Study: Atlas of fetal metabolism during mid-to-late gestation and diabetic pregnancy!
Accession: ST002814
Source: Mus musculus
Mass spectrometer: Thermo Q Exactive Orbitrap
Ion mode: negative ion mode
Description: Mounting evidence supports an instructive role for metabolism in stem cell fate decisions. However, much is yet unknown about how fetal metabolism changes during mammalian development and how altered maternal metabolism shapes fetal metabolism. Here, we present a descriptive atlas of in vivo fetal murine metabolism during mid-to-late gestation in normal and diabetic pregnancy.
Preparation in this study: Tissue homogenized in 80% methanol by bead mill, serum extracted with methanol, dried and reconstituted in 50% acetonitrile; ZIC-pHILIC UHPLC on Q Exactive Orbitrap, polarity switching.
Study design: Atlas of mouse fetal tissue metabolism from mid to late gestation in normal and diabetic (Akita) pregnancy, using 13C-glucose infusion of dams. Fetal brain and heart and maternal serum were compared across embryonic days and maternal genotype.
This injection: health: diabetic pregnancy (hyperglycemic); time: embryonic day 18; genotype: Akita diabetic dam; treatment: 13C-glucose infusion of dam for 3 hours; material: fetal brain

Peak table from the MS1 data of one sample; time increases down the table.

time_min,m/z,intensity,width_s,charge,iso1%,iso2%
0.38,182.9789,2.6e4,24,-,-,-
0.78,182.8969,1.3e5,51,-,-,-
0.78,165.9960,3.7e4,51,-,-,-
0.78,184.9863,2.8e4,27,-,-,-
0.78,166.0761,2.5e4,41,-,-,-
0.78,167.0524,2.2e4,27,-,-,-
0.89,182.9353,9.8e4,13,-,-,-
1.01,343.0625,1.6e4,44,-,-,-
1.01,94.9915,1.5e4,48,-,-,-
1.06,182.9906,9.9e4,41,-,-,-
1.06,182.9375,8.7e4,17,-,-,-
1.06,184.9886,3.3e4,21,-,-,-
1.06,166.0773,2.9e4,21,-,-,-
1.06,166.0311,2.5e4,20,-,-,-
1.06,154.9458,2.0e4,72,-,-,-
1.06,166.0646,1.5e4,41,-,-,-
1.12,183.0297,9.6e4,24,-,-,-
1.12,182.8990,9.3e4,14,-,-,-
1.12,182.9296,5.2e4,68,-,-,-
1.12,185.0278,3.2e4,24,-,-,-
1.12,166.1100,2.8e4,30,-,-,-
1.12,106.9422,1.5e4,34,-,-,-
1.17,172.9567,1.5e5,71,-,-,-
1.24,79.9555,3.2e4,68,-,-,-
1.29,182.8960,1.1e5,19,-,-,-
1.29,182.9561,9.1e4,54,-,-,-
1.34,182.9354,1.2e5,77,-,-,-
1.34,184.9317,4.1e4,16,-,-,-
1.39,882.5264,1.7e5,24,-,-,-
1.39,865.5002,1.3e5,15,-,-,-
1.39,183.0277,1.3e5,46,-,-,-
1.45,747.5158,2.4e5,15,1,53,-
1.45,883.5320,2.4e5,21,1,56,-
1.45,892.5688,2.0e5,21,1,45,-
1.45,810.5287,1.4e5,15,-,-,-
1.45,557.5026,1.1e5,21,-,-,-
1.45,637.3054,9.0e4,27,-,-,-
1.49,816.5375,2.3e5,27,1,44,-
1.49,547.3252,2.2e5,27,-,-,-
1.49,547.6200,2.1e5,30,-,-,-
1.49,864.5376,2.0e5,21,1,61,-
1.49,870.5837,2.0e5,30,1,71,-
1.49,283.3910,1.9e5,21,-,-,-
1.49,367.3572,1.6e5,21,-,-,-
1.49,368.2619,1.4e5,27,-,-,-
1.49,88.0611,1.4e5,12,-,-,-
1.49,857.5162,1.3e5,18,-,-,-
1.49,326.1465,1.2e5,21,-,-,-
1.49,547.4138,1.1e5,27,-,-,-
1.49,359.1444,1.1e5,21,-,-,-
1.49,395.3883,9.8e4,15,-,-,-
1.49,331.2635,9.1e4,21,-,-,-
1.54,310.3110,2.5e5,24,-,-,-
1.54,326.2692,2.2e5,21,-,-,-
1.54,298.2377,1.9e5,24,-,-,-
1.54,738.4904,1.8e5,27,1,51,-
1.54,546.9454,1.8e5,27,-,-,-
1.54,485.2236,1.7e5,21,-,-,-
1.54,280.2021,1.7e5,18,-,-,-
1.54,305.2477,1.7e5,18,-,-,-
1.54,485.3600,1.5e5,24,-,-,-
1.54,788.5112,1.4e5,33,-,-,-
1.54,547.6296,1.4e5,27,-,-,-
1.54,483.2628,1.3e5,18,-,-,-
1.54,428.2066,1.2e5,27,-,-,-
1.54,555.2713,1.2e5,24,1,48,-
1.54,336.3266,1.1e5,24,-,-,-
1.54,894.5826,1.0e5,21,-,-,-
1.54,343.1575,1.0e5,15,-,-,-
1.54,433.1542,9.9e4,12,-,-,-
1.54,267.0917,9.4e4,21,-,-,-
1.54,121.5719,9.2e4,24,-,-,-
1.54,136.8214,9.0e4,18,-,-,-
1.54,285.2213,8.3e4,24,-,-,-
1.54,91.1759,8.1e4,18,-,-,-
1.54,564.3426,8.0e4,21,-,-,-
1.54,182.9377,7.1e4,18,-,-,-
1.54,838.5221,6.8e4,27,-,-,-
1.54,225.1850,6.8e4,15,-,-,-
1.54,278.2978,6.7e4,27,-,-,-
1.54,88.1727,6.1e4,24,-,-,-
1.54,70.8159,5.1e4,15,-,-,-
1.59,357.3002,2.3e5,24,-,-,-
1.59,270.2071,1.8e5,21,-,-,-
1.59,255.2463,1.6e5,21,-,-,-
1.59,814.5226,1.5e5,21,-,-,-
1.59,271.2272,1.3e5,24,-,-,-
1.59,248.0796,1.3e5,21,-,-,-
1.59,508.4719,1.1e5,15,-,-,-
1.59,343.2486,1.1e5,21,-,-,-
1.59,255.2064,9.4e4,21,-,-,-
1.59,344.2799,9.1e4,24,-,-,-
1.59,241.1800,8.8e4,24,-,-,-
1.59,403.1881,8.7e4,18,-,-,-
1.59,91.2430,8.1e4,24,-,-,-
1.59,509.2871,7.2e4,24,-,-,-
1.59,283.1910,6.9e4,18,-,-,-
1.59,307.2750,6.3e4,24,-,-,-
1.59,362.2366,5.8e4,18,-,-,-
1.59,70.3168,5.6e4,15,-,-,-
1.64,412.1876,2.4e5,21,-,-,-
1.64,315.2169,2.4e5,15,-,-,-
1.64,280.3267,2.3e5,24,-,-,-
1.64,276.2326,2.1e5,21,-,-,-
1.64,280.2892,2.0e5,27,-,-,-
1.64,227.2195,2.0e5,18,-,-,-
1.64,255.1865,1.9e5,30,-,-,-
1.64,341.2796,1.7e5,21,-,-,-
1.64,239.0589,1.6e5,24,-,-,-
1.64,329.2689,1.3e5,21,-,-,-
1.64,88.0612,1.3e5,15,-,-,-
1.64,291.1236,1.1e5,21,-,-,-
1.64,342.2467,1.1e5,24,-,-,-
1.64,299.2581,1.1e5,27,-,-,-
1.64,322.2380,1.1e5,21,-,-,-
1.64,293.1764,1.1e5,30,-,-,-
1.64,243.1957,1.0e5,21,-,-,-
1.64,568.2671,9.0e4,15,-,-,-
1.64,547.1376,8.5e4,30,-,-,-
1.64,253.1439,8.1e4,24,-,-,-
1.64,283.2102,7.7e4,30,-,-,-
1.64,763.5595,7.6e4,27,-,-,-
1.64,722.5120,7.0e4,36,-,-,-
1.64,384.3111,5.9e4,30,-,-,-
1.69,227.1074,2.0e5,27,-,-,-
1.69,287.1856,1.9e5,15,-,-,-
1.69,265.1074,1.7e5,18,-,-,-
1.69,500.2765,1.5e5,21,-,-,-
1.69,280.2938,1.5e5,15,-,-,-
1.69,599.3194,1.5e5,24,-,-,-
1.69,313.2376,1.2e5,21,-,-,-
1.69,280.2385,1.2e5,21,-,-,-
1.69,346.1761,1.2e5,18,-,-,-
1.69,421.1541,1.1e5,18,-,-,-
1.69,273.1702,1.1e5,21,-,-,-
1.69,211.1328,1.0e5,21,-,-,-
1.69,619.2871,9.3e4,15,-,-,-
1.69,604.3239,7.7e4,21,-,-,-
1.74,165.0395,2.4e5,18,-,-,-
1.74,478.2924,2.3e5,21,1,35,-
1.74,198.1852,2.1e5,18,-,-,-
1.74,155.1064,1.6e5,18,-,-,-
1.74,149.1064,1.5e5,12,-,-,-
1.74,306.2064,1.4e5,21,-,-,-
1.74,182.8981,1.3e5,45,-,-,-
1.74,401.1589,9.9e4,21,-,-,-
1.74,299.2218,9.5e4,15,-,-,-
1.74,210.1490,9.1e4,18,-,-,-
1.74,259.1544,9.0e4,21,-,-,-
1.74,350.2457,8.7e4,15,-,-,-
1.74,330.2643,8.4e4,15,-,-,-
1.74,580.3239,7.8e4,15,-,-,-
1.74,348.2302,7.6e4,18,-,-,-
1.74,798.5408,6.8e4,18,-,-,-
1.79,554.3077,2.1e5,21,-,-,-
1.79,148.9511,2.1e5,12,-,-,-
1.79,171.1014,2.0e5,24,-,-,-
1.79,163.0751,1.9e5,12,-,-,-
1.79,436.2821,1.7e5,21,-,-,-
1.79,409.2349,1.6e5,21,-,-,-
1.79,182.9879,1.2e5,55,-,-,-
1.79,184.1330,1.1e5,18,-,-,-
1.79,185.1171,1.1e5,30,-,-,-
1.79,187.1327,1.1e5,27,-,-,-
1.79,280.2269,1.1e5,18,-,-,-
1.79,238.1077,9.6e4,65,-,-,-
1.79,213.1123,8.6e4,21,-,-,-
1.79,305.2227,8.5e4,15,-,-,-
1.79,324.2174,8.0e4,15,-,-,-
1.79,462.2983,6.3e4,21,-,-,-
1.79,364.2252,6.2e4,12,-,-,-
1.79,540.3285,5.9e4,15,-,-,-
1.84,142.0985,2.5e5,12,-,-,-
1.84,285.2063,2.5e5,21,-,-,-
1.84,170.1173,2.4e5,30,-,-,-
1.84,232.0682,1.8e5,12,-,-,-
1.84,528.2928,1.8e5,18,-,-,-
1.84,242.1755,1.4e5,12,-,-,-
1.84,240.1597,1.0e5,12,-,-,-
1.84,465.1432,8.7e4,15,-,-,-
1.84,246.0799,7.7e4,15,-,-,-
1.84,245.1388,6.3e4,21,-,-,-
1.84,450.2625,6.1e4,15,-,-,-
1.89,280.3192,1.8e5,27,-,-,-
1.89,375.0604,1.7e5,12,-,-,-
1.89,917.4759,1.5e5,18,2,101,-
1.89,514.2829,1.5e5,12,-,-,-
1.89,186.1487,1.3e5,12,-,-,-
1.89,725.4654,1.1e5,15,-,-,-
1.89,222.0431,1.1e5,12,-,-,-
1.89,377.2671,6.7e4,15,-,-,-
1.89,485.4065,6.2e4,27,-,-,-
1.89,145.1220,5.8e4,12,-,-,-
1.89,169.1221,5.0e4,24,-,-,-
1.89,156.1017,4.9e4,15,-,-,-
1.89,255.2792,4.1e4,18,-,-,-
1.94,183.1015,1.9e5,15,-,-,-
1.94,173.1171,1.9e5,15,-,-,-
1.94,238.1269,1.5e5,33,-,-,-
1.94,164.9767,1.4e5,12,-,-,-
